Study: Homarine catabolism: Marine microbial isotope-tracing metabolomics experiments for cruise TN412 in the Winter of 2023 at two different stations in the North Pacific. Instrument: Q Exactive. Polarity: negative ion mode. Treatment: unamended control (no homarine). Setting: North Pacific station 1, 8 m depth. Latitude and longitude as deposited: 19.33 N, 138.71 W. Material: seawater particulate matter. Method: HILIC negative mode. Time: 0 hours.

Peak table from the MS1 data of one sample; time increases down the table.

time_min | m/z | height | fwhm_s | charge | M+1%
1.22 | 61.003 | 1.7e5 | 5 | - | -
1.22 | 97.003 | 6.6e4 | 43 | - | -
1.22 | 77.013 | 4.6e4 | 9 | - | -
1.24 | 108.039 | 2.0e5 | 75 | - | -
1.25 | 165.041 | 7.5e4 | 47 | - | -
1.25 | 195.067 | 5.4e4 | 33 | - | -
1.25 | 240.100 | 4.8e4 | 9 | - | -
1.33 | 298.943 | 2.5e5 | 8 | - | -
1.33 | 115.014 | 6.6e4 | 13 | - | -
1.33 | 160.087 | 6.0e4 | 34 | - | -
1.35 | 115.050 | 1.1e5 | 24 | - | -
1.35 | 176.046 | 7.5e4 | 7 | - | -
1.35 | 143.082 | 4.7e4 | 8 | - | -
1.36 | 108.056 | 4.9e5 | 149 | - | -
1.36 | 61.017 | 2.4e5 | 14 | - | -
1.36 | 351.045 | 2.0e5 | 9 | - | -
1.36 | 148.062 | 1.7e5 | 4 | - | -
1.36 | 94.004 | 1.1e5 | 11 | - | -
1.36 | 107.060 | 1.0e5 | 25 | - | -
1.36 | 207.088 | 7.6e4 | 45 | - | -
1.36 | 192.089 | 7.5e4 | 21 | - | -
1.36 | 214.109 | 7.4e4 | 9 | - | -
1.36 | 126.066 | 7.1e4 | 12 | - | -
1.36 | 365.061 | 7.0e4 | 12 | - | -
1.36 | 135.019 | 6.9e4 | 43 | - | -
1.36 | 92.013 | 6.8e4 | 24 | - | -
1.36 | 240.089 | 6.6e4 | 21 | - | -
1.36 | 149.035 | 6.2e4 | 16 | - | -
1.36 | 93.019 | 5.9e4 | 24 | - | -
1.36 | 162.030 | 5.8e4 | 125 | - | -
1.38 | 111.019 | 2.1e5 | 17 | - | -
1.38 | 229.084 | 1.1e5 | 24 | - | -
1.38 | 125.046 | 5.1e4 | 8 | - | -
1.38 | 176.065 | 4.6e4 | 12 | - | -
1.38 | 168.077 | 4.5e4 | 21 | - | -
1.39 | 301.048 | 1.7e5 | 8 | - | -
1.39 | 315.064 | 9.1e4 | 7 | - | -
1.39 | 152.082 | 8.0e4 | 26 | - | -
1.41 | 64.018 | 1.0e5 | 33 | - | -
1.41 | 287.033 | 6.2e4 | 7 | - | -
